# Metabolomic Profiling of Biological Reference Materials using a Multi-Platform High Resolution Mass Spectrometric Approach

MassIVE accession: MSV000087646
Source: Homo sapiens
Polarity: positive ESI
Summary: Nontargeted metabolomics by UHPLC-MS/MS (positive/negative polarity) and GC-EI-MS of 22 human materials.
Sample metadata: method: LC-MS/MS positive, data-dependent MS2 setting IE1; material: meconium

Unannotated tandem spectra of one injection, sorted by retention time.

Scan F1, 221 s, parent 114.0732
strong (>30%): 72.9371 90.9476 91.0573
medium (5-30%): 72.0808 73.0468 108.9583
weak (<5%): 68.0496 72.0444 86.0601 86.0713

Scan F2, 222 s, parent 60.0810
strong (>30%): 60.0810
weak (<5%): 54.0056

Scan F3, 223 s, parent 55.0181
strong (>30%): 53.0026 53.0389
medium (5-30%): 55.0182
weak (<5%): 51.0233

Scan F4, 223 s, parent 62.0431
strong (>30%): 62.0432
medium (5-30%): 59.5213

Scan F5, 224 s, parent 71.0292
strong (>30%): 59.5213 68.5265 71.0291
medium (5-30%): 53.0025 53.0388 56.9650 58.9980 60.0219 69.0269
weak (<5%): 55.9349

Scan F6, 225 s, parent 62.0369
strong (>30%): 62.0369
medium (5-30%): 59.5213
weak (<5%): 52.6148 58.9981

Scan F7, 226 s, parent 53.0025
strong (>30%): 53.0025
weak (<5%): 50.0155 51.0233

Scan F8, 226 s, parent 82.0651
strong (>30%): 58.9981 71.0291 77.0083 80.0344
medium (5-30%): 54.0423 55.0182 80.0576 82.0651
weak (<5%): 58.0568 67.0418

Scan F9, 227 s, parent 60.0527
strong (>30%): 60.0527
weak (<5%): 54.0058

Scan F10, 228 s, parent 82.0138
strong (>30%): 58.9980 71.0291 77.0083 80.0343 80.0575
medium (5-30%): 54.0422 55.0182 56.9651 67.0418 82.0141

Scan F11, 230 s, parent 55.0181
strong (>30%): 53.0026 53.0389
medium (5-30%): 55.0182
weak (<5%): 50.9018 51.0233

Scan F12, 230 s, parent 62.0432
strong (>30%): 62.0433
medium (5-30%): 59.5214
weak (<5%): 58.9981

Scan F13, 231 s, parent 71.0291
strong (>30%): 59.5213 68.5265 71.0291
medium (5-30%): 50.5161 53.0390 55.9347 56.9650 58.9981 60.0218
weak (<5%): 53.0026

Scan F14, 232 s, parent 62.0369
strong (>30%): 62.0369
medium (5-30%): 59.5214
weak (<5%): 53.7840 58.9982

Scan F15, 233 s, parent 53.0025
strong (>30%): 53.0026
weak (<5%): 50.0154 51.0233

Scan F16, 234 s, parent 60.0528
strong (>30%): 60.0527
weak (<5%): 54.0060

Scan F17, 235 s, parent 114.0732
strong (>30%): 72.9371 90.9476
medium (5-30%): 72.0808 73.0468 91.0573 108.9582
weak (<5%): 55.9346 68.0496 86.0599 86.0712

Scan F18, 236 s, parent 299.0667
strong (>30%): 235.0685 299.0623
medium (5-30%): 156.0264 205.0952 208.0453 281.2255
weak (<5%): 142.8925 151.0484 166.0478 271.3064

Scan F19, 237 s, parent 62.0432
strong (>30%): 62.0432
medium (5-30%): 59.5214
weak (<5%): 58.9978

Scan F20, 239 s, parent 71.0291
strong (>30%): 59.5213 68.5265 71.0291
medium (5-30%): 50.5161 53.0025 55.9349 56.9653 58.9981 69.0269
weak (<5%): 54.0343

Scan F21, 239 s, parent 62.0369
strong (>30%): 62.0369
medium (5-30%): 59.5213
weak (<5%): 53.7243 58.9980 60.3651

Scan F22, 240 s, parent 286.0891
strong (>30%): 186.0737 286.0894
medium (5-30%): 168.0627 240.1341
weak (<5%): 154.0973

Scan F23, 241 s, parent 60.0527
strong (>30%): 60.0447 60.0527 60.0810
weak (<5%): 59.9614

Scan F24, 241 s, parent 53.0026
strong (>30%): 53.0026
weak (<5%): 50.0156 51.0233

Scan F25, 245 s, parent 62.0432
strong (>30%): 62.0432
medium (5-30%): 59.5213
weak (<5%): 52.6357 55.1132

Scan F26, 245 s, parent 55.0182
strong (>30%): 53.0026 53.0389
medium (5-30%): 55.0181
weak (<5%): 51.0233

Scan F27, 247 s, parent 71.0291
strong (>30%): 59.5214 68.5265 71.0292
medium (5-30%): 53.0024 53.0390 56.9651 58.9981 60.0217 61.0284 69.0270

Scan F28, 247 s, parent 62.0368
strong (>30%): 62.0369
medium (5-30%): 59.5213
weak (<5%): 57.3168 59.6234

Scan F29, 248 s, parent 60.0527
strong (>30%): 60.0447 60.0528 60.0810

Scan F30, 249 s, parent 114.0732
strong (>30%): 72.9371 90.9476 91.0573
medium (5-30%): 72.0807 73.0468 108.9583
weak (<5%): 68.0496 72.0444 86.0713 104.0817

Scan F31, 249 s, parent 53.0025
strong (>30%): 53.0025
weak (<5%): 50.0155 51.0233

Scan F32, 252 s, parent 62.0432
strong (>30%): 62.0432
medium (5-30%): 59.5214
weak (<5%): 55.5996

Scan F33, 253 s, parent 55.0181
strong (>30%): 53.0025 53.0389
medium (5-30%): 51.0234 55.0182
weak (<5%): 50.0156

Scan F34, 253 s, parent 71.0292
strong (>30%): 59.5214 68.5265 71.0292
medium (5-30%): 50.5162 53.0025 53.0390 58.9981 60.0218 67.7802 68.4401

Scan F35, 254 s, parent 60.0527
strong (>30%): 60.0447 60.0528 60.0810

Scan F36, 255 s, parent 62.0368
strong (>30%): 62.0369
medium (5-30%): 59.5215

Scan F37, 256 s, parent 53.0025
strong (>30%): 53.0026
weak (<5%): 50.0155 51.0233

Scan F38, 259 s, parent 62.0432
strong (>30%): 62.0433
weak (<5%): 51.6815 59.5213

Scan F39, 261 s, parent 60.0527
strong (>30%): 60.0447 60.0527 60.0810
weak (<5%): 59.9614

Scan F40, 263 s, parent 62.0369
strong (>30%): 62.0369
medium (5-30%): 59.5214
weak (<5%): 54.8104

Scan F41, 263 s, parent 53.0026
strong (>30%): 53.0026
weak (<5%): 50.0155 51.0233

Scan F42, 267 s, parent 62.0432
strong (>30%): 62.0432
weak (<5%): 51.2550 52.0261 59.5214

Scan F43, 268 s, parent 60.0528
strong (>30%): 60.0447 60.0527 60.0810
weak (<5%): 59.9307

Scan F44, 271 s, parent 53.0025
strong (>30%): 53.0026
weak (<5%): 50.0155 51.0233

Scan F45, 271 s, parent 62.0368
strong (>30%): 62.0369
weak (<5%): 59.3451 59.5214

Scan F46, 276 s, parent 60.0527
strong (>30%): 60.0528
weak (<5%): 53.0790 54.0059

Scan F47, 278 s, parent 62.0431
strong (>30%): 62.0369 62.0432
medium (5-30%): 62.0322

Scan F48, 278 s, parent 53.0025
strong (>30%): 53.0026
weak (<5%): 50.0155 51.0233

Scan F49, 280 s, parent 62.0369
strong (>30%): 62.0369
weak (<5%): 56.9089

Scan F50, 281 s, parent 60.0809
strong (>30%): 60.0810
weak (<5%): 54.0058

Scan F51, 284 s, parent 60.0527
strong (>30%): 60.0446 60.0527 60.0810
weak (<5%): 59.9612

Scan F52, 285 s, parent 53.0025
strong (>30%): 53.0025
weak (<5%): 50.0155 51.0233

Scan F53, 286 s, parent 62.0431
strong (>30%): 62.0432
weak (<5%): 55.5236 59.5212

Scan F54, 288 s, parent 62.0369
strong (>30%): 62.0369
medium (5-30%): 59.5213
weak (<5%): 56.8011 57.2436

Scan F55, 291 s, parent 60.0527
strong (>30%): 60.0527
weak (<5%): 54.0059

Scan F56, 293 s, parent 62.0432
strong (>30%): 62.0369 62.0432
medium (5-30%): 62.0321

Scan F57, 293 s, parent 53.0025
strong (>30%): 53.0025
weak (<5%): 50.0155 51.0233

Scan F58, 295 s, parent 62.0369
strong (>30%): 62.0369
weak (<5%): 59.5212

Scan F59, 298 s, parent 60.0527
strong (>30%): 60.0528
weak (<5%): 54.0060

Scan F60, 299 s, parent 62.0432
strong (>30%): 62.0369 62.0432
medium (5-30%): 62.0321

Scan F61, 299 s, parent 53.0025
strong (>30%): 53.0026
weak (<5%): 50.0156 51.0233

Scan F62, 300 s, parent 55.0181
strong (>30%): 53.0026 53.0389
medium (5-30%): 51.0233 55.0181

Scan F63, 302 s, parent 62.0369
strong (>30%): 62.0369
weak (<5%): 57.5165 59.5213

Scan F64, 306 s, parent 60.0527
strong (>30%): 60.0528
weak (<5%): 54.0057

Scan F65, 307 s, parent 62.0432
strong (>30%): 62.0432
weak (<5%): 59.5214

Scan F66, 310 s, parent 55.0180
strong (>30%): 53.0025 53.0389
medium (5-30%): 55.0181
weak (<5%): 51.0233

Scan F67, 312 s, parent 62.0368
strong (>30%): 62.0369 62.0432
medium (5-30%): 62.0322

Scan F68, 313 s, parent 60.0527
strong (>30%): 60.0528
weak (<5%): 54.0058

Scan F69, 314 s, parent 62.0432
strong (>30%): 62.0432
weak (<5%): 57.2715 59.5212

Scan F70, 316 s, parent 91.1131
strong (>30%): 72.9371 73.0468 91.1131
medium (5-30%): 61.0107 62.9900 65.0387 79.0209 81.0003
weak (<5%): 74.0868 75.0262

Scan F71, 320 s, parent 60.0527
strong (>30%): 60.0528
weak (<5%): 54.0059

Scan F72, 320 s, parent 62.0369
strong (>30%): 62.0369
weak (<5%): 56.3677 59.5213

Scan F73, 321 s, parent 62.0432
strong (>30%): 62.0433
weak (<5%): 59.5214

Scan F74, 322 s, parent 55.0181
strong (>30%): 53.0026 53.0390
medium (5-30%): 55.0182
weak (<5%): 51.0234

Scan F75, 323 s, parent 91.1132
strong (>30%): 72.9372 73.0469 91.1132
medium (5-30%): 61.0107 62.9899 65.0387 79.0210 81.0005
weak (<5%): 55.9348 74.0865

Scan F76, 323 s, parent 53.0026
strong (>30%): 53.0026
weak (<5%): 50.0155 51.0233

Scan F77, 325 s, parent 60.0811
strong (>30%): 60.0446 60.0527 60.0810

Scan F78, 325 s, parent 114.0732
strong (>30%): 72.9371 90.9476 91.0573
medium (5-30%): 72.0808 73.0468 108.9582
weak (<5%): 55.9346 68.0495 86.0712 104.0816

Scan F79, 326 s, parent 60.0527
strong (>30%): 60.0527
weak (<5%): 54.0060

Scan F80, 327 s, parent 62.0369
strong (>30%): 62.0369
weak (<5%): 59.5213

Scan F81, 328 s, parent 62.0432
strong (>30%): 62.0432
weak (<5%): 60.1140

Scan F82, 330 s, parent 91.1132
strong (>30%): 72.9372 73.0469 91.1132
medium (5-30%): 61.0107 62.9900 65.0389 74.0867 79.0210 81.0004
weak (<5%): 55.9347

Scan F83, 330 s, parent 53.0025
strong (>30%): 53.0026
weak (<5%): 50.0155 51.0233

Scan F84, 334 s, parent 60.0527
strong (>30%): 60.0528
weak (<5%): 54.0059

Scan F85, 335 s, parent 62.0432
strong (>30%): 62.0432
weak (<5%): 58.6179

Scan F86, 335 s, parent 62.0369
strong (>30%): 62.0369
weak (<5%): 59.5215

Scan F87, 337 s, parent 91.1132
strong (>30%): 72.9371 73.0468 91.1131
medium (5-30%): 61.0108 62.9899 65.0387 79.0209 81.0001
weak (<5%): 55.9347 75.0263

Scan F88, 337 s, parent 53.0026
strong (>30%): 53.0025
weak (<5%): 50.0154 51.0233

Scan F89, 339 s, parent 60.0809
strong (>30%): 60.0810
weak (<5%): 54.0058

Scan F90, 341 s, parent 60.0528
strong (>30%): 60.0447 60.0527 60.0810
weak (<5%): 59.9304

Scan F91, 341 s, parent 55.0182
strong (>30%): 53.0026 53.0389
medium (5-30%): 51.0233 55.0181

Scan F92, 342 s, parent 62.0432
strong (>30%): 62.0432
weak (<5%): 52.9305 55.4508 58.5712

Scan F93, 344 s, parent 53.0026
strong (>30%): 53.0026
weak (<5%): 50.0155 51.0233

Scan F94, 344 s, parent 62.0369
strong (>30%): 62.0369
weak (<5%): 58.2434 59.5214

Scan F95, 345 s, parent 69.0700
strong (>30%): 53.0026
medium (5-30%): 69.0701

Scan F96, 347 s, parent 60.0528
strong (>30%): 60.0528
weak (<5%): 54.0059

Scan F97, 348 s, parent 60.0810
strong (>30%): 60.0447 60.0528 60.0810
weak (<5%): 59.9306

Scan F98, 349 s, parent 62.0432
strong (>30%): 62.0432
weak (<5%): 50.4762

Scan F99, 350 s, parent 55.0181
strong (>30%): 53.0026 53.0389
medium (5-30%): 55.0182
weak (<5%): 51.0233

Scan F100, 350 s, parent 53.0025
strong (>30%): 53.0025
weak (<5%): 50.0154 51.0233

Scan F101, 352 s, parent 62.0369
strong (>30%): 62.0369
weak (<5%): 55.1175 58.0710

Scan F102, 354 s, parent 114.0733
strong (>30%): 72.9372 90.9477 91.0574
medium (5-30%): 72.0808 73.0468 108.9583
weak (<5%): 68.0496 72.0445 86.0713 104.0818

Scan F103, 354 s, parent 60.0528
strong (>30%): 60.0528
weak (<5%): 54.0060

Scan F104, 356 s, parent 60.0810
strong (>30%): 60.0811
weak (<5%): 54.0059

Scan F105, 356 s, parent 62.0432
strong (>30%): 62.0433
weak (<5%): 59.5215

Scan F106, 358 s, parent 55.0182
strong (>30%): 53.0026 53.0390
medium (5-30%): 55.0182
weak (<5%): 51.0233

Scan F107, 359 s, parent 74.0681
strong (>30%): 56.0579 74.0681
weak (<5%): 54.0423 55.9346 57.0337 62.0102 62.9901 63.9894

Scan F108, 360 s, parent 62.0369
strong (>30%): 62.0369
weak (<5%): 59.5213

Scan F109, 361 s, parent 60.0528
strong (>30%): 60.0528
weak (<5%): 54.0059 55.9996 58.0372

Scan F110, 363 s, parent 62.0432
strong (>30%): 62.0433
weak (<5%): 56.2059 59.5210

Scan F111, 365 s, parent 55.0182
strong (>30%): 53.0026 53.0390
medium (5-30%): 51.0233 55.0182

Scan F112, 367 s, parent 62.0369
strong (>30%): 62.0369 62.0432
medium (5-30%): 62.0321

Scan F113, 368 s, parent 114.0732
strong (>30%): 72.9371 90.9476 91.0573
medium (5-30%): 72.0808 73.0468 108.9583
weak (<5%): 68.0496 86.0599 86.0713 104.0818

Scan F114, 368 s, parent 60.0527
strong (>30%): 60.0527
weak (<5%): 51.9138 54.0058

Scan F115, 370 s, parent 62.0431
strong (>30%): 62.0369 62.0432
medium (5-30%): 62.0322

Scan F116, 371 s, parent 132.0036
strong (>30%): 72.9371 86.0963 90.9476 113.9636 122.0192
medium (5-30%): 90.9031 99.0032 108.9581
weak (<5%): 90.0548 97.0076

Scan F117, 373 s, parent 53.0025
strong (>30%): 53.0026
weak (<5%): 50.0154 51.0233

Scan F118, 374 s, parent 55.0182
strong (>30%): 53.0025 53.0389
medium (5-30%): 51.0233 55.0182
